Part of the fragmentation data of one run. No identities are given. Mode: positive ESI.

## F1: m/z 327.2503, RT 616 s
[73.010,5]
[77.006,8]
[95.016,30]
[187.909,6]
[216.025,12]
[311.879,8]
[318.790,17]
[324.333,10]
[324.396,67]
[327.250,100]

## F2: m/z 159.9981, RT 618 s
[88.872,2]
[114.983,2]
[132.044,7]
[144.835,2]
[147.007,2]
[151.101,2]
[151.929,3]
[152.006,2]
[152.840,2]
[153.837,3]
[156.137,9]
[156.149,2]
[157.088,8]
[157.101,3]
[158.042,6]
[158.058,10]
[159.998,100]

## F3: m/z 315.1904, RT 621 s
[62.982,3]
[284.757,3]
[286.035,3]
[290.792,3]
[290.983,3]
[293.201,5]
[295.863,3]
[298.137,6]
[298.369,3]
[302.022,3]
[303.197,4]
[305.800,5]
[307.187,7]
[309.826,18]
[311.020,3]
[311.055,3]
[311.270,6]
[315.190,100]

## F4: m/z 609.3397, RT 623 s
[432.762,3]
[542.932,3]
[551.432,3]
[551.968,4]
[564.816,4]
[567.756,5]
[570.764,4]
[578.028,3]
[581.167,11]
[584.281,4]
[584.870,6]
[587.961,7]
[594.945,9]
[598.796,4]
[602.103,53]
[605.398,4]
[605.690,4]
[609.339,100]

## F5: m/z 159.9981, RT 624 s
[93.056,1]
[114.076,1]
[132.044,6]
[132.064,2]
[150.117,2]
[152.840,2]
[156.145,2]
[157.085,4]
[157.098,3]
[158.050,11]
[159.998,100]

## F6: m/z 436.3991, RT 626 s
[57.071,8]
[72.875,3]
[73.012,5]
[73.038,3]
[73.928,6]
[73.942,4]
[74.097,100]
[75.035,3]

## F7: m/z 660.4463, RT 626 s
[57.070,11]
[73.928,5]
[74.097,100]
[75.033,13]
[75.037,7]
[131.918,6]
[232.179,9]
[359.397,10]
[481.441,10]
[491.878,13]
[508.154,11]

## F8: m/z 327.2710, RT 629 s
[55.052,5]
[63.009,6]
[77.006,41]
[89.060,7]
[94.120,9]
[94.126,12]
[95.016,100]
[95.920,10]
[109.032,7]
[118.031,11]
[181.203,8]
[298.269,11]
[303.317,13]
[324.396,11]

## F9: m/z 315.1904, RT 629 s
[62.982,8]
[290.778,4]
[290.987,3]
[295.884,3]
[297.007,3]
[300.866,5]
[302.017,4]
[302.058,4]
[303.316,3]
[305.755,3]
[305.796,4]
[306.021,5]
[307.197,17]
[309.808,5]
[309.852,3]
[311.029,4]
[311.258,5]
[315.191,100]

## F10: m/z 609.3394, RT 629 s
[67.975,4]
[75.085,3]
[105.943,4]
[277.156,5]
[286.327,5]
[366.195,5]
[398.787,6]
[440.876,6]
[445.383,6]
[459.400,6]
[574.389,11]
[586.692,8]
[587.929,7]
[588.032,19]
[600.773,8]
[602.044,36]
[602.170,25]
[609.338,100]

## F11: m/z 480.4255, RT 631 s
[57.071,9]
[71.976,3]
[72.875,5]
[73.009,2]
[73.015,2]
[73.038,5]
[73.930,4]
[73.941,3]
[74.097,100]
[74.889,2]
[75.035,16]
[75.989,4]
[77.112,2]

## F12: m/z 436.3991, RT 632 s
[57.071,8]
[71.974,2]
[71.979,3]
[73.012,4]
[73.038,4]
[73.954,3]
[74.097,100]
[74.889,3]
[75.034,19]
[76.963,2]

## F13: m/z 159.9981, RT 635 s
[132.044,3]
[147.005,2]
[150.122,2]
[151.017,2]
[151.924,3]
[153.833,2]
[153.845,2]
[156.141,10]
[157.096,6]
[158.051,15]
[159.998,100]

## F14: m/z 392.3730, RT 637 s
[53.013,3]
[57.071,9]
[73.013,4]
[73.928,8]
[73.958,4]
[74.097,100]
[74.891,7]
[75.034,5]
[159.999,4]
[163.909,4]
[186.227,5]
[216.955,16]
[247.301,5]
[262.175,5]
[303.329,7]

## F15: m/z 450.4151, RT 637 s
[57.071,8]
[73.011,4]
[73.926,2]
[73.930,8]
[73.956,8]
[74.097,100]
[74.888,2]
[74.893,5]
[75.034,4]
[393.748,2]

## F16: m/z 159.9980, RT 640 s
[132.044,2]
[151.019,3]
[151.097,2]
[151.923,3]
[152.002,2]
[152.843,3]
[152.922,2]
[153.844,2]
[155.191,7]
[157.091,20]
[159.998,100]

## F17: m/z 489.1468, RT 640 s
[74.097,13]
[80.948,18]
[90.977,22]
[152.089,19]
[160.176,18]
[303.316,22]
[394.884,23]
[436.093,27]
[468.997,23]
[473.973,30]
[479.022,28]
[484.155,100]
[487.511,32]

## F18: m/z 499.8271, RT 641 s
[90.977,6]
[132.891,4]
[155.191,6]
[155.204,8]
[156.145,4]
[157.084,10]
[157.097,12]
[158.054,6]
[159.009,10]
[159.025,48]
[159.998,100]
[160.979,42]
[160.996,13]
[161.981,5]
[162.980,12]
[162.994,8]
[215.885,4]
[458.989,6]

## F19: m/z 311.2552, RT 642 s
[61.902,2]
[61.910,2]
[73.024,3]
[216.947,6]
[292.305,6]
[297.207,6]
[298.344,11]
[302.021,5]
[302.231,4]
[306.007,5]
[311.256,100]

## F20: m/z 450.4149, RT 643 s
[57.071,8]
[71.976,5]
[73.014,3]
[73.039,4]
[73.927,2]
[73.944,3]
[73.958,2]
[74.097,100]
[74.891,3]
[75.033,17]
[76.963,3]

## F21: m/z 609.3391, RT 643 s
[64.978,3]
[67.973,3]
[74.004,3]
[300.204,5]
[541.837,6]
[551.459,6]
[574.447,11]
[587.981,18]
[602.106,64]
[609.340,100]

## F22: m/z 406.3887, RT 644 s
[57.071,9]
[71.977,6]
[72.875,3]
[73.011,3]
[73.038,3]
[73.930,4]
[73.957,2]
[74.097,100]
[74.891,2]
[75.034,19]
[76.965,3]
[218.217,3]
[239.806,3]

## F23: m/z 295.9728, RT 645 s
[150.120,5]
[151.928,5]
[152.007,4]
[155.200,12]
[156.135,4]
[156.146,4]
[157.084,13]
[157.101,9]
[158.051,7]
[159.020,69]
[159.998,100]
[160.985,64]
[161.979,7]
[162.977,5]
[162.993,10]
[164.004,5]
[165.023,8]
[166.055,4]

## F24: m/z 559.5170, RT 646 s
[66.992,2]
[74.097,2]
[159.999,4]
[186.896,4]
[224.040,4]
[282.189,4]
[295.169,4]
[303.088,4]
[494.779,6]
[528.717,10]
[540.751,19]
[546.889,8]
[550.860,6]
[553.098,36]
[553.207,27]
[559.517,100]

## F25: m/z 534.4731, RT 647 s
[57.071,10]
[74.097,100]
[75.033,11]
[75.037,10]
[132.832,5]
[216.967,14]
[216.986,11]
[218.958,7]
[239.002,7]
[274.001,7]
[419.063,10]

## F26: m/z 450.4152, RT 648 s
[57.070,9]
[59.091,3]
[59.930,2]
[61.946,3]
[70.076,3]
[70.936,3]
[71.096,3]
[72.876,5]
[73.956,4]
[74.097,100]
[75.032,10]
[75.037,11]
[75.990,9]
[157.080,4]

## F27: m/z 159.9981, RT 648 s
[150.125,2]
[151.024,2]
[151.100,2]
[151.922,3]
[152.838,4]
[152.915,3]
[153.843,3]
[155.190,6]
[157.095,17]
[159.998,100]

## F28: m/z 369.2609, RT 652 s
[57.993,5]
[59.927,5]
[158.837,8]
[193.198,7]
[216.854,9]
[216.874,20]
[280.255,8]
[365.855,29]
[365.892,29]
[369.256,100]

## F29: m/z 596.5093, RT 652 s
[57.071,8]
[73.011,4]
[73.037,3]
[73.930,4]
[73.941,2]
[74.097,100]
[74.891,3]
[75.035,12]
[75.988,4]
[75.992,3]
[217.051,5]
[222.224,2]
[443.502,2]
[495.948,2]
[520.224,2]

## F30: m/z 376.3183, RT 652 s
[74.097,4]
[350.919,4]
[352.810,4]
[354.182,4]
[354.432,4]
[357.700,4]
[359.204,8]
[360.698,4]
[364.053,4]
[364.359,4]
[365.908,7]
[367.763,5]
[369.328,21]
[370.889,5]
[372.759,6]
[372.816,30]
[374.390,4]
[376.318,100]

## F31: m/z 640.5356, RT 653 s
[57.071,9]
[71.978,4]
[74.097,100]
[74.892,3]
[75.034,19]
[80.009,4]
[154.004,5]
[545.748,7]

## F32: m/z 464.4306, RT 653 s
[57.071,8]
[70.964,2]
[72.876,4]
[73.012,5]
[73.036,3]
[73.929,4]
[73.942,4]
[74.097,100]
[74.876,2]
[74.890,3]
[75.031,4]
[75.037,9]
[75.992,4]

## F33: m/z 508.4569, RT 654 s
[57.071,9]
[71.975,4]
[73.012,4]
[73.039,4]
[73.930,3]
[73.941,2]
[73.958,2]
[74.097,100]
[74.891,3]
[75.033,14]
[75.038,4]
[77.112,2]

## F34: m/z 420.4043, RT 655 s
[57.071,7]
[70.075,3]
[70.939,2]
[71.097,3]
[71.975,3]
[72.877,4]
[73.927,2]
[74.097,100]
[74.890,4]
[75.031,8]
[75.037,11]
[75.989,7]
[215.803,3]
[218.912,3]
[284.771,2]

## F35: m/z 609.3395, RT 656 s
[58.946,3]
[103.870,3]
[127.935,3]
[215.223,9]
[216.761,14]
[267.765,5]
[272.082,5]
[356.181,5]
[381.651,5]
[400.262,5]
[510.960,6]
[533.889,6]
[567.816,7]
[587.991,18]
[594.976,8]
[598.532,7]
[602.103,59]
[609.339,100]

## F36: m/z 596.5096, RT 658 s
[57.071,9]
[72.907,4]
[74.097,100]
[75.036,10]
[177.084,6]
[217.123,8]
[217.143,10]
[593.522,9]

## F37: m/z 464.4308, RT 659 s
[57.070,7]
[70.937,2]
[70.963,2]
[72.877,3]
[73.012,5]
[73.038,5]
[73.931,2]
[74.097,100]
[75.035,15]
[75.988,4]

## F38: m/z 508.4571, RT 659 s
[57.070,8]
[71.976,6]
[72.875,3]
[73.014,2]
[73.038,4]
[73.929,3]
[73.941,3]
[73.954,2]
[74.097,100]
[74.890,3]
[75.031,4]
[75.035,18]
[76.964,3]
[77.113,2]

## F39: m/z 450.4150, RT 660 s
[50.969,3]
[57.070,7]
[72.876,3]
[73.011,5]
[73.929,5]
[74.097,100]
[75.033,11]
[75.035,4]
[75.037,4]
[75.990,6]
[101.855,4]
[118.950,4]
[162.084,4]
[414.341,7]

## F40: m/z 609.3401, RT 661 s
[228.782,6]
[283.014,7]
[306.701,8]
[378.195,9]
[385.461,9]
[392.883,10]
[485.662,10]
[498.008,9]
[588.008,22]
[602.038,25]
[602.161,31]
[609.337,100]

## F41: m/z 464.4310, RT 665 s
[57.071,9]
[73.012,4]
[74.097,100]
[75.035,19]
[76.963,4]
[107.938,4]
[126.136,4]
[153.878,4]
[168.859,5]
[215.767,9]
[248.852,5]
[319.129,6]
[412.770,6]

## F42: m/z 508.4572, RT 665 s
[57.071,11]
[73.038,4]
[73.929,7]
[73.957,5]
[74.097,100]
[74.891,4]
[75.036,4]
[196.020,4]
[199.903,4]
[218.136,5]
[218.158,11]
[259.099,4]
[279.803,5]
[283.301,4]
[303.345,5]
[478.440,6]

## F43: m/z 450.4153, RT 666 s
[57.071,8]
[72.875,6]
[73.013,5]
[73.929,5]
[73.942,4]
[74.097,100]
[304.692,6]

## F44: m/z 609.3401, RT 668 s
[67.898,6]
[69.973,5]
[74.097,8]
[183.969,7]
[209.040,8]
[215.040,8]
[218.135,9]
[309.040,10]
[415.821,10]
[538.829,12]
[587.979,18]
[602.066,49]
[609.341,100]

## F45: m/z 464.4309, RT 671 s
[57.070,5]
[73.012,6]
[74.097,100]
[75.034,16]
[168.840,6]
[170.991,7]
[173.185,7]
[359.356,7]
[449.682,9]

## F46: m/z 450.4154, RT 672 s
[54.048,4]
[57.071,7]
[74.097,100]
[75.034,19]
[194.933,7]
[200.880,6]
[215.766,9]
[218.883,8]
[242.858,8]
[263.274,7]
[318.286,7]
[403.934,8]

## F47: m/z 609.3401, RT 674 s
[64.897,6]
[375.252,14]
[410.977,12]
[469.094,13]
[574.412,17]
[587.965,19]
[602.099,68]
[609.339,100]

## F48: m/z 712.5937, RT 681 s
[57.071,11]
[71.021,3]
[72.875,11]
[74.097,100]
[75.034,18]
[75.990,7]
[108.930,5]
[189.140,6]
[223.795,5]
[299.307,6]
[345.818,7]
[550.834,8]

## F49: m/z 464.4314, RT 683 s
[57.071,10]
[74.097,100]
[75.033,12]
[75.037,8]
[127.914,9]
[178.179,9]
[183.164,9]
[242.158,10]
[366.429,12]

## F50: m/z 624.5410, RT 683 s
[57.071,10]
[74.097,100]
[75.035,19]
[75.990,4]
[217.216,11]
[218.781,7]
[312.248,5]
[328.939,6]
[343.913,7]
[362.172,6]
[368.950,7]
[375.914,6]
[429.440,7]
[438.199,6]
[473.343,6]
[499.357,7]
[571.083,7]
[584.546,8]

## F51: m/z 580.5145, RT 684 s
[57.071,9]
[71.976,4]
[73.012,4]
[73.036,2]
[73.040,4]
[73.926,2]
[73.931,2]
[73.955,3]
[74.097,100]
[74.889,2]
[75.035,17]
[75.991,2]
[77.113,3]
[216.791,3]

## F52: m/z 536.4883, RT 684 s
[57.071,8]
[70.938,3]
[71.979,3]
[73.024,2]
[73.929,3]
[73.941,3]
[73.955,3]
[74.097,100]
[74.889,3]
[75.034,20]
[75.990,4]

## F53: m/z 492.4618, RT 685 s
[57.071,8]
[70.076,3]
[70.940,3]
[71.977,9]
[72.876,14]
[73.040,4]
[73.930,3]
[73.941,3]
[74.097,100]
[74.891,5]
[75.031,3]
[75.036,7]
[75.988,6]
[76.963,5]

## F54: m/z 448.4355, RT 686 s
[57.071,9]
[70.937,3]
[73.010,4]
[73.931,3]
[73.940,2]
[74.097,100]
[74.877,2]
[75.035,11]
[75.989,5]
[216.819,2]

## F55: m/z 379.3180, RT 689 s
[79.872,3]
[112.945,4]
[149.905,5]
[215.912,5]
[216.951,6]
[267.159,6]
[355.437,6]
[358.698,10]
[362.014,10]
[365.366,11]
[368.775,16]
[372.268,9]
[375.723,21]
[375.784,35]
[379.319,100]

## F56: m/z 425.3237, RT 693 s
[51.953,5]
[59.998,6]
[103.097,7]
[118.979,7]
[185.811,8]
[250.078,10]
[396.837,12]
[412.828,18]
[421.085,59]
[425.325,100]

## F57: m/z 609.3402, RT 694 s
[87.965,5]
[107.865,5]
[134.936,6]
[243.163,7]
[249.236,7]
[355.704,8]
[581.129,11]
[588.012,20]
[594.951,11]
[598.145,10]
[602.079,66]
[609.339,100]

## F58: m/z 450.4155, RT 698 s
[57.071,6]
[60.984,7]
[65.033,6]
[74.059,9]
[74.097,100]
[75.033,11]
[119.943,9]
[171.021,9]
[216.038,15]
[259.054,12]
[395.303,12]
[409.943,12]
[441.205,14]

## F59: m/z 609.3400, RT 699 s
[200.188,8]
[229.909,9]
[236.830,11]
[394.195,13]
[451.441,12]
[527.532,14]
[588.025,16]
[602.127,66]
[609.339,100]

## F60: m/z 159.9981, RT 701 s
[120.056,5]
[132.044,2]
[151.014,2]
[151.094,3]
[152.835,3]
[152.917,3]
[153.836,3]
[155.197,11]
[156.133,3]
[157.080,3]
[157.096,17]
[158.048,3]
[159.998,100]

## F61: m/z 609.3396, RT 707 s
[125.928,4]
[173.927,5]
[185.047,6]
[216.827,9]
[216.848,16]
[355.024,7]
[364.974,7]
[536.424,8]
[555.289,9]
[574.854,10]
[588.509,8]
[591.754,9]
[591.870,8]
[594.970,17]
[602.053,25]
[602.171,13]
[609.338,100]

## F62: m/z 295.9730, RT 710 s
[147.880,3]
[150.121,3]
[151.921,4]
[153.842,3]
[156.130,3]
[156.145,7]
[157.092,12]
[158.055,12]
[159.017,49]
[159.998,100]
[160.988,46]
[161.981,12]
[162.987,10]
[163.996,6]
[165.022,3]
[166.052,3]
[166.066,3]
[216.760,4]

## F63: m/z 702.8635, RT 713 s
[90.977,70]
[156.089,11]
[158.000,35]
[158.964,70]
[159.936,34]
[161.919,11]
[218.883,8]
[222.040,7]
[222.061,16]
[226.951,100]
[232.006,14]
[238.188,6]
[303.333,8]
[305.138,6]
[362.926,9]
[630.210,9]
[650.718,8]
[678.941,11]

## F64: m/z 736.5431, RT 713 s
[57.071,12]
[73.012,7]
[73.928,4]
[74.097,100]
[75.035,11]
[363.180,4]
[383.140,5]
[421.793,4]
[439.199,6]
[468.756,4]
[489.938,6]
[495.260,9]
[500.678,5]
[543.286,5]
[551.329,6]
[596.323,5]
[662.364,5]
[711.685,5]

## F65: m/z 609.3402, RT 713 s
[137.866,7]
[347.970,14]
[415.058,11]
[423.372,13]
[487.255,12]
[513.009,12]
[524.436,11]
[524.534,13]
[570.794,16]
[584.917,14]
[602.039,19]
[602.151,31]
[609.339,100]

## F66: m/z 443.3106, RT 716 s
[97.137,4]
[217.143,6]
[243.009,7]
[316.250,7]
[421.468,8]
[430.015,22]
[434.373,8]
[438.831,60]
[443.316,100]

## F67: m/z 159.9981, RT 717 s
[132.045,2]
[147.870,2]
[151.012,2]
[151.920,2]
[152.837,3]
[152.915,3]
[155.190,3]
[156.139,9]
[157.081,2]
[158.043,9]
[158.059,9]
[159.998,100]

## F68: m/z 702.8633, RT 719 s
[90.977,71]
[93.120,7]
[156.081,12]
[157.986,16]
[158.003,29]
[158.964,72]
[159.934,27]
[159.951,14]
[161.927,11]
[218.878,12]
[222.047,16]
[225.285,22]
[226.951,100]
[226.976,8]
[231.994,8]
[232.021,16]
[597.602,7]
[601.643,7]

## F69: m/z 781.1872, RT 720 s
[217.221,6]
[217.242,11]
[336.193,5]
[386.452,5]
[547.625,8]
[553.708,6]
[566.568,6]
[661.907,7]
[698.452,8]
[720.886,7]
[740.496,11]
[745.548,8]
[750.318,9]
[759.946,7]
[760.441,16]
[765.697,9]
[770.656,43]
[781.185,100]

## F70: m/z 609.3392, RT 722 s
[88.883,5]
[112.892,6]
[307.176,9]
[391.252,9]
[402.782,9]
[459.335,10]
[550.162,11]
[602.130,41]
[606.344,11]
[609.338,100]

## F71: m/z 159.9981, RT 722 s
[132.044,2]
[150.125,2]
[151.019,2]
[151.097,2]
[151.921,4]
[152.001,2]
[153.843,2]
[156.140,10]
[157.091,9]
[158.044,8]
[158.060,7]
[159.998,100]

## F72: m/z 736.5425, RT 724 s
[57.070,10]
[71.976,5]
[73.013,3]
[73.039,3]
[73.928,4]
[74.097,100]
[75.034,19]
[260.241,4]
[327.080,4]
[402.730,3]
[411.316,3]
[434.740,4]
[439.206,6]
[470.420,4]
[495.263,8]
[551.329,7]
[607.393,5]
[693.662,5]

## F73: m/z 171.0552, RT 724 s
[72.045,9]
[83.086,3]
[89.071,10]
[160.153,3]
[163.145,4]
[165.190,4]
[167.833,7]
[167.852,10]
[168.904,9]
[171.055,100]

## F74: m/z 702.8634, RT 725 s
[90.977,75]
[155.139,6]
[156.088,11]
[157.037,8]
[157.988,25]
[158.005,17]
[158.964,65]
[159.932,17]
[159.949,26]
[160.925,9]
[161.921,9]
[214.235,7]
[218.874,8]
[222.059,21]
[226.951,100]
[231.085,6]
[232.008,15]
[233.741,9]

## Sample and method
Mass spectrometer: Q Exactive HF
Study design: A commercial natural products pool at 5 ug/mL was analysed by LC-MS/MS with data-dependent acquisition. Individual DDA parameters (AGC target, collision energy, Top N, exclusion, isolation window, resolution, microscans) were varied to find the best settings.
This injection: run type: blank
Title: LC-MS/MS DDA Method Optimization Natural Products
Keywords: Natural compounds, Parameters, DDA
Accession: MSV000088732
